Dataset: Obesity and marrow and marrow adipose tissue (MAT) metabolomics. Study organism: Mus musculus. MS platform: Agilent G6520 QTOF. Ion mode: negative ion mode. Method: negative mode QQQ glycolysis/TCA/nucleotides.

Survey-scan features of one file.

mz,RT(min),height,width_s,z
645.332,2.76,8.3e2,22,-
633.324,2.78,1.7e3,33,-
171.139,2.78,1.4e3,37,-
651.336,2.78,1.4e3,25,-
589.300,2.78,1.3e3,20,-
647.330,2.78,1.3e3,18,-
559.292,2.78,1.2e3,18,1
737.372,2.78,1.2e3,27,1
695.350,2.78,1.1e3,7,1
290.907,2.78,1.0e3,17,-
537.256,2.78,1.0e3,10,-
611.295,2.78,9.7e2,13,-
474.245,2.78,9.1e2,18,-
499.262,2.78,7.9e2,16,-
603.305,2.80,1.1e3,22,-
797.404,2.80,1.1e3,27,-
513.284,2.80,1.1e3,12,-
276.053,2.80,8.8e2,5,-
329.925,2.80,7.9e2,12,-
549.267,2.81,1.4e3,8,-
725.360,2.81,1.2e3,20,-
130.994,2.81,1.2e3,18,-
741.372,2.81,1.1e3,25,1
250.049,2.81,9.5e2,6,-
335.908,2.81,9.5e2,20,-
316.070,2.81,8.0e2,5,-
740.379,2.81,7.7e2,22,-
605.315,2.83,1.7e3,26,-
709.362,2.83,1.5e3,26,-
667.332,2.83,1.4e3,23,1
619.320,2.83,1.3e3,12,-
675.347,2.83,1.2e3,17,-
444.243,2.83,1.1e3,25,-
779.395,2.83,1.0e3,14,-
485.256,2.83,1.0e3,16,-
615.303,2.83,7.7e2,7,-
681.337,2.85,1.6e3,16,1
193.071,2.85,1.4e3,8,-
679.346,2.85,1.3e3,12,1
289.912,2.85,1.2e3,54,-
753.385,2.85,1.1e3,25,-
527.266,2.85,1.1e3,18,-
444.237,2.85,1.1e3,44,-
532.293,2.85,7.9e2,10,-
605.305,2.86,1.7e3,10,-
473.250,2.86,1.7e3,11,-
257.927,2.86,1.7e3,34,-
325.185,2.86,1.3e3,10,-
617.321,2.86,1.1e3,18,-
502.260,2.86,1.1e3,43,-
299.256,2.86,1.1e3,19,-
587.312,2.86,1.0e3,9,-
509.224,2.86,8.6e2,16,-
738.369,2.86,8.4e2,18,-
538.961,2.86,8.3e2,31,-
671.328,2.86,8.2e2,13,-
511.239,2.86,8.1e2,10,-
655.321,2.86,7.8e2,31,-
757.376,2.86,7.5e2,46,-
563.280,2.88,1.5e3,14,-
595.285,2.88,1.1e3,20,-
499.250,2.88,9.0e2,18,-
575.298,2.90,1.7e3,32,-
637.330,2.90,1.2e3,37,-
565.275,2.90,1.1e3,9,-
253.018,2.90,1.1e3,22,-
504.267,2.90,1.0e3,16,-
304.066,2.90,8.0e2,59,-
545.282,2.91,1.4e3,31,-
488.274,2.91,1.3e3,38,-
755.378,2.91,1.2e3,37,-
513.280,2.91,1.2e3,9,-
697.344,2.91,1.1e3,15,1
727.364,2.91,1.1e3,65,-
553.255,2.91,9.7e2,19,-
239.131,2.91,8.2e2,5,-
523.236,2.91,7.6e2,10,-
213.188,2.93,1.7e3,16,-
250.043,2.93,1.1e3,21,-
573.292,2.93,9.6e2,37,-
725.369,2.93,9.1e2,18,-
388.151,2.93,8.9e2,8,-
539.252,2.93,8.2e2,12,-
627.303,2.93,7.9e2,27,-
589.307,2.95,1.2e3,17,1
536.273,2.95,9.8e2,27,-
578.294,2.95,7.6e2,17,-
543.280,2.96,1.1e3,7,-
611.287,2.96,1.1e3,7,-
490.264,2.96,9.3e2,18,-
262.070,2.96,9.0e2,42,-
341.040,2.96,8.9e2,11,-
471.244,2.98,1.1e3,20,-
255.824,2.98,9.5e2,56,-
691.361,2.98,8.3e2,13,-
624.321,3.00,1.1e3,41,-
695.354,3.00,9.7e2,24,-
509.229,3.00,9.6e2,7,-
431.202,3.01,1.5e3,15,-
366.891,3.01,1.4e3,47,-
